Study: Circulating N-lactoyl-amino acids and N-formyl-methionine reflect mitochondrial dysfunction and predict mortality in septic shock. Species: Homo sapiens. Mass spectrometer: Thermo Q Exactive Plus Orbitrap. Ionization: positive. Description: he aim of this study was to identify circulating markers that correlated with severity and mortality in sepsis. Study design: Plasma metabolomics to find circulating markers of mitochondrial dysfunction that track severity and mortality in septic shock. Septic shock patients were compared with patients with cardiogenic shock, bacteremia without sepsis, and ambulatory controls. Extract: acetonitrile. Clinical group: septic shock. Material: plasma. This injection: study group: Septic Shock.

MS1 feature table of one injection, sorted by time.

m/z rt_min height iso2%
187.133 2.03 1.1e5 -
296.135 2.03 9.1e4 -
167.118 2.03 8.7e4 -
213.122 2.03 8.3e4 -
321.217 2.03 7.0e4 -
258.218 2.05 3.1e5 -
243.050 2.05 2.4e5 -
298.097 2.05 1.4e5 -
125.107 2.06 1.1e6 -
207.110 2.06 8.0e5 -
230.186 2.06 7.4e5 -
151.097 2.06 7.1e5 -
206.051 2.06 5.8e5 -
143.118 2.06 5.3e5 -
904.590 2.06 3.0e5 -
627.534 2.06 1.9e5 -
168.123 2.06 1.8e5 -
180.102 2.06 1.5e5 -
909.546 2.06 1.3e5 -
392.102 2.06 1.3e5 -
140.082 2.06 1.2e5 -
453.210 2.06 1.0e5 -
304.115 2.06 1.0e5 -
171.113 2.06 7.2e4 -
917.827 2.06 6.8e4 -
118.086 2.08 1.5e6 -
145.061 2.08 1.1e6 -
411.094 2.08 1.0e6 9
103.050 2.08 4.7e5 -
186.126 2.08 3.0e5 -
244.052 2.08 2.6e5 -
904.830 2.08 1.9e5 -
205.043 2.08 1.9e5 -
565.362 2.08 1.8e5 -
98.060 2.08 1.4e5 -
415.113 2.08 1.4e5 -
223.084 2.08 1.4e5 -
263.061 2.08 1.3e5 -
89.060 2.08 1.2e5 -
174.112 2.08 1.1e5 -
165.066 2.08 1.1e5 -
198.124 2.08 9.3e4 -
217.097 2.08 8.4e4 -
242.071 2.08 6.5e4 -
212.118 2.10 5.5e5 -
173.129 2.10 3.8e5 -
289.097 2.10 2.7e5 -
75.110 2.10 2.4e5 -
218.104 2.10 2.3e5 -
333.144 2.10 2.2e5 -
239.077 2.10 1.3e5 -
486.197 2.10 1.2e5 -
915.812 2.10 1.0e5 -
462.202 2.10 8.8e4 -
930.845 2.10 7.8e4 -
170.092 2.10 7.0e4 -
509.240 2.10 6.9e4 -
122.096 2.10 6.5e4 -
384.079 2.12 8.7e5 -
239.049 2.12 7.7e5 -
244.191 2.12 6.1e5 -
226.180 2.12 5.2e5 -
876.800 2.12 4.2e5 21
230.085 2.12 4.1e5 -
902.816 2.12 3.2e5 -
156.077 2.12 3.0e5 -
570.356 2.12 2.5e5 -
346.066 2.12 2.0e5 -
95.049 2.12 1.4e5 -
464.181 2.12 1.3e5 -
195.113 2.12 1.2e5 -
352.259 2.12 1.1e5 -
158.060 2.12 1.1e5 -
289.248 2.12 1.1e5 -
230.059 2.12 1.0e5 -
850.783 2.12 7.8e4 -
265.036 2.12 6.9e4 -
929.835 2.12 6.6e4 -
478.197 2.12 6.5e4 -
167.094 2.12 6.4e4 -
429.073 2.14 1.5e6 -
400.233 2.14 1.3e6 -
194.066 2.14 1.2e6 -
101.035 2.14 8.8e5 -
220.060 2.14 5.5e5 -
179.143 2.14 3.5e5 -
188.103 2.14 3.4e5 -
608.385 2.14 2.5e5 -
337.165 2.14 2.2e5 -
658.287 2.14 2.2e5 -
250.093 2.14 1.7e5 -
431.068 2.14 1.4e5 -
652.411 2.14 8.9e4 -
880.590 2.14 8.3e4 -
226.082 2.16 1.6e5 -
123.047 2.16 1.4e5 -
243.045 2.16 1.4e5 -
138.091 2.16 1.0e5 -
284.115 2.16 7.6e4 -
603.535 2.16 7.5e4 -
277.004 2.16 6.6e4 -
104.071 2.18 1.0e6 -
400.142 2.18 1.2e5 -
194.104 2.20 3.2e5 -
167.074 2.20 2.8e5 -
256.075 2.20 7.8e4 -
753.307 2.22 1.1e5 -
285.181 2.22 9.9e4 -
571.359 2.22 9.8e4 -
372.221 2.22 6.9e4 -
189.127 2.22 6.4e4 -
524.372 2.24 1.3e6 6
353.159 2.24 1.1e6 -
568.340 2.24 9.3e5 -
416.228 2.24 8.4e5 -
214.119 2.24 6.4e5 -
546.356 2.24 4.8e5 -
130.159 2.24 4.6e5 -
302.215 2.24 3.7e5 -
107.049 2.24 3.6e5 -
413.228 2.24 3.3e5 -
135.080 2.24 3.3e5 -
169.097 2.24 3.1e5 -
261.031 2.24 1.7e5 -
219.138 2.24 1.4e5 -
305.186 2.24 1.4e5 -
164.074 2.24 1.2e5 -
318.255 2.24 1.2e5 -
299.197 2.24 1.1e5 -
195.069 2.24 9.5e4 -
508.340 2.24 9.5e4 -
386.075 2.24 8.4e4 -
430.064 2.26 6.8e5 -
149.096 2.26 5.9e5 -
399.139 2.26 4.9e5 -
427.089 2.26 2.6e5 -
566.322 2.26 1.5e5 -
317.138 2.26 1.5e5 -
385.083 2.26 1.4e5 -
153.071 2.26 1.3e5 -
153.072 2.26 1.2e5 -
560.311 2.26 8.1e4 -
108.044 2.28 9.7e4 -
442.353 2.28 7.9e4 -
328.248 2.30 1.1e6 -
478.293 2.30 8.6e5 -
154.050 2.30 7.7e5 -
122.081 2.30 7.3e5 -
365.255 2.30 6.2e5 -
177.066 2.30 5.7e5 -
527.296 2.30 5.4e5 -
335.149 2.30 5.3e5 16
360.101 2.30 4.8e5 -
224.067 2.30 3.4e5 -
274.184 2.30 3.0e5 -
329.183 2.30 2.9e5 -
450.051 2.30 2.4e5 -
500.275 2.30 2.0e5 -
495.328 2.30 2.0e5 -
370.186 2.30 1.8e5 -
154.063 2.30 1.7e5 -
510.355 2.30 1.6e5 -
124.076 2.30 1.5e5 -
113.035 2.30 1.5e5 -
491.152 2.30 1.5e5 -
429.223 2.30 1.5e5 -
127.087 2.30 1.5e5 -
483.989 2.30 1.3e5 -
242.048 2.30 1.3e5 -
490.981 2.30 1.3e5 -
351.041 2.30 1.3e5 -
339.134 2.30 1.3e5 -
661.989 2.30 1.2e5 -
595.349 2.30 1.1e5 -
211.108 2.30 1.0e5 -
547.036 2.30 9.4e4 -
238.107 2.30 9.1e4 -
321.179 2.30 8.5e4 -
550.291 2.30 8.4e4 -
483.328 2.30 7.6e4 -
141.018 2.30 7.2e4 -
178.135 2.30 6.8e4 -
482.361 2.30 6.7e4 -
127.050 2.30 6.6e4 -
176.058 2.30 6.5e4 -
615.245 2.30 6.2e4 -
333.051 2.32 1.0e6 -
269.059 2.32 1.0e6 5
542.322 2.32 6.4e5 -
335.067 2.32 6.4e5 -
195.138 2.32 4.6e5 -
528.310 2.32 4.1e5 -
493.168 2.32 3.7e5 -
548.275 2.32 3.2e5 -
524.275 2.32 2.9e5 -
391.136 2.32 2.4e5 -
488.983 2.32 2.2e5 -
486.123 2.32 1.7e5 -
115.050 2.32 1.5e5 -
236.114 2.32 1.4e5 -
504.308 2.32 1.1e5 -
110.035 2.32 1.1e5 -
370.205 2.32 1.1e5 -
103.039 2.32 9.8e4 -
530.324 2.32 9.4e4 -
159.113 2.32 8.0e4 -
679.023 2.32 7.5e4 -
176.071 2.32 7.5e4 -
341.080 2.32 7.5e4 -
417.319 2.32 7.1e4 -
509.142 2.32 7.0e4 -
485.984 2.32 6.3e4 -
468.308 2.34 1.4e5 -
276.200 2.34 9.7e4 -
242.077 2.34 8.5e4 -
414.212 2.34 7.3e4 -
133.065 2.34 6.5e4 -
130.086 2.36 1.0e6 -
480.309 2.36 9.6e5 -
317.252 2.36 9.4e5 -
518.322 2.36 8.7e5 -
311.070 2.36 7.1e5 -
494.324 2.36 6.4e5 -
386.181 2.36 5.1e5 -
503.296 2.36 4.7e5 -
544.120 2.36 3.0e5 -
482.325 2.36 2.8e5 -
259.177 2.36 2.7e5 -
371.139 2.36 2.4e5 -
349.026 2.36 2.3e5 -
263.075 2.36 2.2e5 -
454.293 2.36 2.2e5 -
194.081 2.36 1.9e5 -
534.296 2.36 1.7e5 -
366.258 2.36 1.4e5 -
414.053 2.36 1.4e5 -
162.055 2.36 1.3e5 -
251.078 2.36 1.2e5 -
412.306 2.36 1.1e5 -
119.086 2.36 1.1e5 -
558.296 2.36 1.0e5 -
292.025 2.36 9.9e4 -
485.142 2.36 9.4e4 -
407.110 2.36 9.4e4 -
369.122 2.36 8.8e4 -
476.276 2.36 7.5e4 -
251.048 2.36 7.4e4 -
445.100 2.36 7.3e4 -
554.392 2.36 7.1e4 -
508.377 2.36 7.1e4 -
416.337 2.36 6.4e4 -
94.065 2.36 6.2e4 -
453.175 2.36 6.2e4 -
145.061 2.38 1.4e6 -
328.187 2.38 1.3e6 -
159.076 2.38 6.7e5 -
175.048 2.38 3.4e5 -
338.232 2.38 3.2e5 -
151.062 2.38 3.0e5 -
177.112 2.38 2.4e5 -
148.097 2.38 2.2e5 -
479.296 2.38 2.1e5 -
270.043 2.38 2.0e5 -
316.240 2.38 1.7e5 -
217.130 2.38 1.6e5 -
175.112 2.38 1.4e5 -
141.066 2.38 1.4e5 -
551.112 2.38 1.0e5 -
414.321 2.38 9.6e4 -
387.293 2.38 9.1e4 -
356.127 2.38 9.1e4 -
147.077 2.38 9.0e4 -
273.059 2.38 8.1e4 -
182.027 2.38 7.9e4 -
246.181 2.38 7.9e4 -
134.081 2.38 7.8e4 -
283.047 2.38 7.6e4 -
160.097 2.40 1.1e5 -
167.043 2.40 9.3e4 -
313.085 2.42 4.8e5 -
152.028 2.42 4.5e5 -
204.134 2.42 2.1e5 -
137.046 2.42 1.0e5 -
168.113 2.44 6.4e5 -
129.066 2.44 3.5e5 -
181.058 2.44 3.0e5 -
155.118 2.44 2.4e5 -
95.024 2.44 2.3e5 -
112.051 2.44 2.0e5 -
329.191 2.44 1.8e5 -
358.143 2.44 1.7e5 -
415.134 2.44 1.7e5 -
114.066 2.44 1.6e5 -
488.213 2.44 1.5e5 -
173.103 2.44 1.3e5 -
104.992 2.44 1.2e5 -
513.325 2.44 1.2e5 -
197.032 2.44 9.5e4 -
157.097 2.44 9.1e4 -
199.094 2.44 9.0e4 -
319.129 2.44 7.3e4 -
109.032 2.46 5.4e5 -
262.130 2.46 5.0e5 -
128.071 2.46 3.9e5 -
280.141 2.46 1.4e5 -
141.004 2.46 1.0e5 -
190.155 2.46 8.5e4 -
203.150 2.50 8.3e4 -
171.088 2.50 7.0e4 -
227.150 2.52 3.0e5 -
315.236 2.54 1.3e6 -
550.108 2.54 3.7e5 -
183.053 2.54 1.4e5 -
96.044 2.54 6.2e4 -
661.234 2.56 7.8e4 -
132.081 2.58 3.2e5 -
146.060 2.58 2.3e5 -
85.028 2.58 1.4e5 -
288.119 2.58 1.2e5 -
150.058 2.60 8.5e5 -
102.066 2.60 6.8e5 -
388.306 2.60 1.6e5 -
95.060 2.60 1.2e5 -
554.150 2.60 1.2e5 -
204.080 2.60 1.1e5 -
122.069 2.60 7.8e4 -
218.007 2.60 7.5e4 -
188.014 2.60 7.1e4 -
489.267 2.60 6.4e4 -
312.217 2.62 1.4e6 -
140.082 2.62 1.4e6 -
172.040 2.62 1.4e6 5
127.087 2.62 6.8e5 -
302.233 2.62 4.5e5 -
386.290 2.62 3.5e5 -
336.217 2.62 3.3e5 -
307.045 2.62 1.7e5 -
117.057 2.62 1.6e5 -
269.104 2.62 1.6e5 -
230.139 2.62 1.1e5 -
223.105 2.62 1.1e5 -
170.092 2.62 1.1e5 -
307.140 2.62 9.9e4 -
246.976 2.62 8.2e4 -
234.043 2.62 7.0e4 -
384.274 2.64 2.0e5 -
555.328 2.64 1.9e5 -
85.028 2.64 1.6e5 -
180.088 2.64 1.5e5 -
247.237 2.64 1.1e5 -
199.083 2.64 1.0e5 -
123.055 2.64 1.0e5 -
533.325 2.64 9.0e4 -
414.300 2.64 8.1e4 -
154.086 2.64 6.7e4 -
195.116 2.64 6.2e4 -
358.259 2.66 8.3e5 -
300.217 2.66 3.6e5 -
553.146 2.66 3.2e5 -
146.060 2.66 2.9e5 -
538.175 2.66 2.7e5 -
330.227 2.66 1.8e5 -
450.321 2.66 1.4e5 -
314.141 2.66 1.0e5 -
495.214 2.66 9.8e4 -
228.069 2.66 8.2e4 -
265.116 2.66 7.8e4 -
201.123 2.66 7.1e4 -
132.048 2.66 6.8e4 -
347.067 2.66 6.4e4 -
184.108 2.67 1.0e6 -
267.078 2.67 3.6e5 -
269.105 2.67 1.9e5 -
291.253 2.67 1.1e5 -
432.311 2.67 1.1e5 -
283.052 2.67 8.9e4 -
533.294 2.67 8.7e4 -
113.071 2.67 8.3e4 -
90.037 2.67 6.9e4 -
639.252 2.67 6.4e4 -
116.071 2.69 5.9e5 -
293.242 2.69 2.8e5 -
167.093 2.69 1.7e5 -
309.121 2.69 1.5e5 -
291.222 2.69 1.4e5 -
894.073 2.69 7.7e4 -
356.243 2.71 2.9e5 -
301.080 2.71 9.2e4 -
312.208 2.71 7.2e4 -
185.112 2.73 8.8e4 -
211.087 2.73 8.7e4 -
144.066 2.73 6.8e4 -
128.082 2.75 8.0e5 -
235.119 2.75 7.8e5 -
142.061 2.75 3.8e5 -
245.096 2.75 1.7e5 -
246.978 2.75 1.1e5 -
290.230 2.77 6.6e4 -
146.081 2.79 6.3e5 -
146.060 2.79 3.4e5 -
